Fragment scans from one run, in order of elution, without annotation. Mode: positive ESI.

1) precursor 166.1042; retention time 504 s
84.0478,6.4
97.0699,3.4
107.0607,2.7
108.0557,3.1
122.0871,2.0
124.0480,3.0
124.0891,96.8
125.0826,3.6
126.0528,6.4
126.0781,3.4
135.0539,2.2
148.0880,7.0
166.1004,100.0

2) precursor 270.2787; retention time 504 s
85.1015,31.6
195.0138,14.5
228.1528,15.4
228.8731,15.4
230.1446,100.0
231.1431,14.5
236.8848,18.8
254.1178,23.1
254.1442,19.7
254.1811,19.7

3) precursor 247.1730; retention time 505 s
85.0772,4.7
87.9758,6.4
107.9692,8.5
123.0493,3.8
124.0494,4.7
124.0883,100.0
125.0898,8.9
142.0316,3.8
148.0896,14.3
148.8724,3.4
161.0704,4.0
165.1155,7.2
189.1188,10.2
199.9868,6.0
203.9753,3.4
206.1303,5.8
228.1305,5.1
247.1737,24.7

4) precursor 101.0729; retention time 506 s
83.0864,9.7
101.0720,100.0

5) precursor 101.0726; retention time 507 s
83.0872,22.3
89.0072,5.5
101.0708,100.0

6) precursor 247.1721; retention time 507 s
95.0615,3.7
124.0898,100.0
125.0899,23.1
148.0878,15.6
164.0786,4.0
164.1457,4.4
165.1205,4.4
190.0212,5.8
203.1541,6.5
206.1414,10.7

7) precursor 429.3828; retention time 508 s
90.9780,8.2
121.0835,8.0
135.1259,7.8
147.1205,6.0
151.1502,6.9
159.1185,9.7
161.1358,6.5
165.1269,6.7
173.1287,6.2
206.8989,6.7
224.1174,6.2
226.9567,36.0
247.2470,7.3
258.8961,8.6
426.3835,6.2
427.3065,31.7
427.3809,6.2
429.3776,100.0

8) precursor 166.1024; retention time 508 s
84.0440,4.1
85.0447,2.7
107.0634,6.9
109.0004,2.0
124.0898,39.2
125.0704,3.3
148.0882,5.0
153.0870,1.6
166.1010,100.0

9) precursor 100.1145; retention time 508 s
75.9633,82.2
83.0865,100.0

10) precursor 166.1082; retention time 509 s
82.0414,2.2
83.0599,2.6
84.0444,4.9
123.0913,3.7
124.0159,4.3
124.0629,5.1
124.0894,100.0
125.0732,10.5
125.0949,7.7
130.0572,2.1
130.8461,2.4
137.0808,2.5
147.0977,4.2
148.0785,2.6
148.0932,6.2
149.0349,3.7
149.0525,3.3
151.9253,2.8

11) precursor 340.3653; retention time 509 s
80.9476,3.6
88.0743,3.4
113.0602,6.0
118.9766,4.6
121.1042,4.2
212.0984,3.8
257.2717,5.2
273.0775,4.4
298.3107,5.6
299.1301,3.8
306.2455,5.8
317.7528,5.0
320.2010,4.8
338.0718,6.2
338.1126,16.4
338.3544,3.4
340.3627,100.0

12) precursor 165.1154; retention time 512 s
80.9426,4.3
81.0414,4.2
83.0586,3.4
84.0384,3.8
87.0384,5.1
107.0643,4.8
122.0771,4.8
123.0891,3.4
124.0861,100.0
125.0706,12.8
138.1015,3.2
148.0843,16.3
150.0946,4.0
162.8215,5.6
165.1142,31.4

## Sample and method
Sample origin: Homo sapiens
Mass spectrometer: impact
Run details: material: feces; time: day 18; clinical group: healthy; method: C18 reverse phase, ESI positive, Maxis Impact HD; extract: ethanol-water (9:1)
Dataset: Malawi Legume Study
Accession: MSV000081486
